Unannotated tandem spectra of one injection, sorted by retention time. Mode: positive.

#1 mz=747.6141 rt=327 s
# + [≤ 10 %]
729.6116 730.5490
# +++ [30–70 %]
184.0731 747.6073
# ++++ [> 70 %]
689.5603

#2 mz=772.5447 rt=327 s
# + [≤ 10 %]
529.4780 652.4603 749.5743
# ++ [10–30 %]
184.0740 712.5366 712.5556
# ++++ [> 70 %]
772.5342

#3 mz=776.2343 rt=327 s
# + [≤ 10 %]
147.0654 149.0439 207.0332 221.0839 223.0637 267.0005 297.0840 389.1109 415.0403 519.1427 725.1681
# ++ [10–30 %]
281.0525 341.0193 429.0913 445.1232 503.1103 741.1998
# +++ [30–70 %]
355.0715 371.1032
# ++++ [> 70 %]
776.2333

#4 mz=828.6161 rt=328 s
# + [≤ 10 %]
185.0831 450.2993 547.4705 548.2792 644.4802 645.4614 645.4811 645.5193 709.4280 730.5348 768.4697 769.4561
# ++ [10–30 %]
184.0732 600.3077 768.4976 769.4865
# ++++ [> 70 %]
810.6045

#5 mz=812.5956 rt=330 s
# + [≤ 10 %]
752.5147 794.6052
# ++ [10–30 %]
184.0733
# +++ [30–70 %]
812.5916
# ++++ [> 70 %]
754.5375

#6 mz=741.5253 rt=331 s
# + [≤ 10 %]
184.0712 281.0628 536.5016 730.5535
# ++ [10–30 %]
558.5261
# +++ [30–70 %]
558.4834
# ++++ [> 70 %]
682.4751

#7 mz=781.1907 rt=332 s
# + [≤ 10 %]
86.0980 125.0003 185.0806 267.0053 282.0492 283.0575 284.0533 285.0413 343.0169 357.0703 358.0659 358.0809 359.0652 372.1033 373.0838 374.1035 375.0900 432.0851 433.0914 447.1240 448.1239 746.1727 749.5543 752.5354 778.0521
# +++ [30–70 %]
184.0730
# ++++ [> 70 %]
781.1931

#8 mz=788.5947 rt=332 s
# ++ [10–30 %]
184.0730 599.5052
# +++ [30–70 %]
788.5897
# ++++ [> 70 %]
730.5415

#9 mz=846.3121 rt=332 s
# ++ [10–30 %]
219.1720 371.0923 429.0870
# +++ [30–70 %]
88.1113 367.1171 385.1337 616.2534 620.4896 787.4956
# ++++ [> 70 %]
811.2396

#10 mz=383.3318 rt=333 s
# + [≤ 10 %]
59.0637 174.9195 215.1817 247.2457 247.2546 299.2719 322.9587
# ++++ [> 70 %]
383.3317

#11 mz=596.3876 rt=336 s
# + [≤ 10 %]
383.1378 495.2381 551.3632
# ++ [10–30 %]
327.0808 429.1085
# +++ [30–70 %]
495.2740 551.3292
# ++++ [> 70 %]
439.2030 596.3842

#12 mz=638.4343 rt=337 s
# + [≤ 10 %]
88.1140 223.0517 279.1134 335.1861 433.1732 453.1191
# ++ [10–30 %]
509.1882 565.2510 638.4330
# ++++ [> 70 %]
621.3105

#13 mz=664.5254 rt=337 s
# + [≤ 10 %]
104.1153 219.1794 446.1483 446.1618
# +++ [30–70 %]
184.0720
# ++++ [> 70 %]
664.5326

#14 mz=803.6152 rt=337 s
# + [≤ 10 %]
203.1434 204.1455 620.4778 730.4711 744.4680
# ++ [10–30 %]
221.1809
# +++ [30–70 %]
786.5338
# ++++ [> 70 %]
219.1745 220.1780

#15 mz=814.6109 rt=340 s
# + [≤ 10 %]
631.4742 755.4688
# ++ [10–30 %]
184.0745 814.6078
# ++++ [> 70 %]
756.5594

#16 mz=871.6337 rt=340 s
# + [≤ 10 %]
88.0719 88.0767 184.0704 756.5529 803.5431 811.4613 840.5157
# ++ [10–30 %]
88.1153
# ++++ [> 70 %]
871.6209

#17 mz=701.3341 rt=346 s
# ++ [10–30 %]
184.0660
# ++++ [> 70 %]
184.0762

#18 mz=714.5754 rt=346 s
# + [≤ 10 %]
685.0314
# ++ [10–30 %]
542.4960
# +++ [30–70 %]
184.0736 573.4908 666.4819
# ++++ [> 70 %]
703.5770

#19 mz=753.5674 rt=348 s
# + [≤ 10 %]
124.9999 185.0794 542.5024 667.4744 703.5595 703.5753 704.5829 705.5701 706.5662 707.5153 707.5434 725.5852 726.5556 744.5505 745.4748
# ++ [10–30 %]
706.5425 725.5552
# +++ [30–70 %]
184.0725
# ++++ [> 70 %]
753.5657

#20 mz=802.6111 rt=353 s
# + [≤ 10 %]
220.1787 743.4612
# ++ [10–30 %]
184.0736 219.1750 619.4731
# ++++ [> 70 %]
744.5559

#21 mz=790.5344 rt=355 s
# + [≤ 10 %]
607.4742 645.4949 692.4977 693.5073 731.4693 752.5810 759.5497 769.4719
# ++ [10–30 %]
369.3534 404.3909 649.5159 751.5770
# +++ [30–70 %]
184.0738
# ++++ [> 70 %]
732.5556

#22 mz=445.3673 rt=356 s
# + [≤ 10 %]
163.1461 307.3039 385.3570 427.3437
# ++ [10–30 %]
151.0778 165.0925 231.1363 289.2961 341.0379
# +++ [30–70 %]
417.3802 428.3873
# ++++ [> 70 %]
445.3621

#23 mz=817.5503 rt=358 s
# + [≤ 10 %]
478.3287 621.4832 634.4817 730.6031 734.5397 734.5837 769.4544 805.5468 808.5558
# ++ [10–30 %]
645.4967 758.4930 769.4815 807.5837
# +++ [30–70 %]
184.0737
# ++++ [> 70 %]
806.5673

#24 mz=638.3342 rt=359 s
# + [≤ 10 %]
215.1450 223.0552 271.2052 279.1129 335.1840 397.0591 453.1183 453.1458 565.2753
# ++ [10–30 %]
509.1866 565.2476 638.3357
# ++++ [> 70 %]
621.3138

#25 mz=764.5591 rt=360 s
# + [≤ 10 %]
337.2722 339.2936
# ++ [10–30 %]
184.0742 623.5035
# ++++ [> 70 %]
764.5607

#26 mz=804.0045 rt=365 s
# + [≤ 10 %]
86.0963 146.9837 526.3304 528.3416 599.5033 745.4488 784.5270 785.5789
# ++ [10–30 %]
185.0766 758.5639 784.5770
# +++ [30–70 %]
621.4892 745.4830
# ++++ [> 70 %]
184.0744 782.5715 783.5767

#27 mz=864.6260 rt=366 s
# + [≤ 10 %]
256.2661 266.0643 284.3005 522.5110 526.3304 526.3488 540.5078 540.5576 604.5417 804.5236 846.6425
# ++ [10–30 %]
184.0708 504.5186 846.6555
# +++ [30–70 %]
522.5349 540.5364
# ++++ [> 70 %]
806.5698 864.6321

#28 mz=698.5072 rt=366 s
# + [≤ 10 %]
413.3229 547.4099 561.3745
# ++ [10–30 %]
119.0868
# +++ [30–70 %]
698.5043
# ++++ [> 70 %]
681.4763

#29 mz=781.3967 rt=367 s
# + [≤ 10 %]
186.0763 597.4605 722.5338 761.5531 761.5759
# ++ [10–30 %]
146.9819 185.0753 575.5001 576.5090 597.4910 621.4819 721.4820 745.4772 759.5705
# +++ [30–70 %]
598.4866 760.5780
# ++++ [> 70 %]
184.0727 722.4808 758.5716

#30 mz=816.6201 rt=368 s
# ++ [10–30 %]
184.0732 816.6163
# ++++ [> 70 %]
758.5698

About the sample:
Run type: pooled QC
Method: positive ion mode
Project: Metabolomics Workbench ST000675 - GNPS - Effects of rosiglitazone treatment on lipid composition
Tags: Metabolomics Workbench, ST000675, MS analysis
